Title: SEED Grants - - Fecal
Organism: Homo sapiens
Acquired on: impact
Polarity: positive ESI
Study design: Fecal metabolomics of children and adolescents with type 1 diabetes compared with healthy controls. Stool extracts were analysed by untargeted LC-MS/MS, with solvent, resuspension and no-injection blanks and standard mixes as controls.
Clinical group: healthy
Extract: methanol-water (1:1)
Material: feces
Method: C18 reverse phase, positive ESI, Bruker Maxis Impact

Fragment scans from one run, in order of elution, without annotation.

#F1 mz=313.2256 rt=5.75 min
81.0667 625
91.0504 310
93.0658 424
95.0820 831
105.0300 327
105.0659 381
107.0810 466
109.0974 440
119.0813 306
121.0964 500
131.0815 287
133.0970 426
135.1119 501
147.1123 401
149.0548 999
149.1283 293
256.2546 592
279.2234 385

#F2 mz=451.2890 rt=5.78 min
95.0829 292
105.0669 256
107.0818 300
119.0807 347
121.0966 346
133.0963 432
135.1116 503
147.1125 368
149.1288 355
159.1102 446
161.1264 413
163.1431 271
175.1414 296
215.1696 316
397.2956 473
415.3037 528
449.2711 999
449.3144 554

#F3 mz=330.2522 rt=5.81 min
81.0680 249
93.0663 235
95.0827 283
105.0293 291
107.0818 281
109.0968 310
119.0809 216
121.0972 230
123.1120 157
133.0964 292
135.1107 186
139.1071 217
147.1098 190
149.0542 999
149.1264 157
151.0710 227
159.1129 141
277.2065 159

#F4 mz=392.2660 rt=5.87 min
85.0252 999
91.0512 168
93.0681 144
95.0822 153
105.0654 241
119.0805 302
121.0978 186
133.0595 139
133.0969 274
144.0961 185
145.0954 199
147.1124 157
151.0694 253
159.1114 155
183.0589 181
189.1558 159
333.1903 163
392.2662 488

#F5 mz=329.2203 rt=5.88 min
81.0672 137
95.0819 168
105.0294 223
105.0662 67
107.0816 175
109.0971 143
119.0813 102
121.0962 106
125.0932 88
133.0978 92
135.1119 135
139.0712 149
149.0542 999
153.0859 81
155.1008 83
201.1570 96
237.1776 67
265.1718 125

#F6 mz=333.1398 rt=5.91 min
105.0294 284
149.0539 999
150.0573 132

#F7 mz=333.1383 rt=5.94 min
105.0291 289
149.0536 999
150.0570 131

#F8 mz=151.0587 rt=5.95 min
77.0357 274
95.0452 324
105.0309 999
106.0338 121
149.0538 171

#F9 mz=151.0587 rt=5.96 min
77.0358 239
95.0453 289
105.0307 999
106.0342 109
149.0537 166

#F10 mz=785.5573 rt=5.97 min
337.2392 85
339.2541 81
355.2486 267
356.2522 121
357.2641 999
358.2678 275
373.2584 142
374.2613 65

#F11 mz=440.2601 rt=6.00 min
81.0674 46
95.0820 71
109.0974 79
133.0957 52
147.1116 42
149.1261 45
155.0040 79
161.1256 49
255.2009 71
268.2535 110
299.2471 999
300.2512 240
383.3164 90

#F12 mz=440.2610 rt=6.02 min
95.0818 48
98.9806 76
109.0971 56
147.1114 43
155.0054 143
161.1263 43
255.2015 56
268.2542 120
299.2474 999
300.2513 212
383.3152 49

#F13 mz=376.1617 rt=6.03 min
105.0300 234
149.0542 999
150.0578 103

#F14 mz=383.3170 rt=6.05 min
95.0824 190
107.0816 214
109.0969 163
119.0813 154
145.0951 151
147.1127 172
159.1111 196
201.1563 170
213.1547 197
215.1726 159
227.1712 229
239.1713 188
253.1842 186
254.1945 213
255.1980 174
365.3062 999
366.3094 289
381.1172 353

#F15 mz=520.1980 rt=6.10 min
105.0298 104
149.0544 999
150.0577 106
184.0668 50
193.0788 81
337.1155 44

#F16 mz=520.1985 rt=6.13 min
105.0299 107
149.0543 999
150.0578 118
184.0665 200
193.0788 70

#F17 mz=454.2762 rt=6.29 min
85.0978 51
95.0818 81
98.9804 53
109.0970 68
119.0815 48
133.0970 65
135.1123 92
145.0952 55
147.1117 52
149.1256 56
155.0044 112
161.1283 53
165.0860 54
175.1423 50
257.2383 78
282.2704 67
313.2620 999
314.2668 259

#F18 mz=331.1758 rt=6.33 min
105.0300 291
119.0450 80
149.0543 999
150.0572 130
163.0694 68
331.1767 141

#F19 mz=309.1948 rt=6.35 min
123.0395 127
165.0850 264
179.1010 102
193.1153 999
194.1178 79

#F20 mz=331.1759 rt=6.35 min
105.0299 353
149.0542 999
150.0573 116
282.0194 65
331.1762 135

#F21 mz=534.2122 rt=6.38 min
105.0295 85
149.0542 999
150.0575 100
193.0788 84

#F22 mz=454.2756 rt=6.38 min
98.9805 55
155.0047 172
282.2692 164
283.2733 41
313.2621 999
314.2651 220

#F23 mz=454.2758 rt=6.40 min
95.0814 40
98.9805 77
155.0049 164
282.2688 188
313.2624 999
314.2663 248

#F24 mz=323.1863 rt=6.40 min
109.0002 115
136.9947 999
155.0051 145

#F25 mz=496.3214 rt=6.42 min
86.0934 54
104.1032 232
124.9954 68
184.0667 999
185.0694 61
313.2629 46
496.3216 178

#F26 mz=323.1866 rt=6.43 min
98.9799 98
105.0293 70
109.0014 101
110.9811 49
119.0832 51
136.9945 999
138.9740 79
155.0055 115
156.9847 131
167.0793 105
179.0777 49
195.0744 110
211.0661 44
223.0685 151
251.0643 49

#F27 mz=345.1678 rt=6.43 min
95.0815 53
105.0296 120
155.0626 43
163.0711 133
167.0788 45
224.0709 61
252.0655 45
289.1129 46
291.0861 50
343.2122 999
345.1718 123

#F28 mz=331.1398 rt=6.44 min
105.0303 372
149.0542 999
150.0559 130
282.0181 53
331.1398 43

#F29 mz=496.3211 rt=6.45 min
86.0933 57
104.1029 248
124.9949 64
184.0665 999
185.0689 67
313.2618 49
496.3213 167

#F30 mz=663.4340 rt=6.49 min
343.2116 999
344.2150 220
365.1222 83
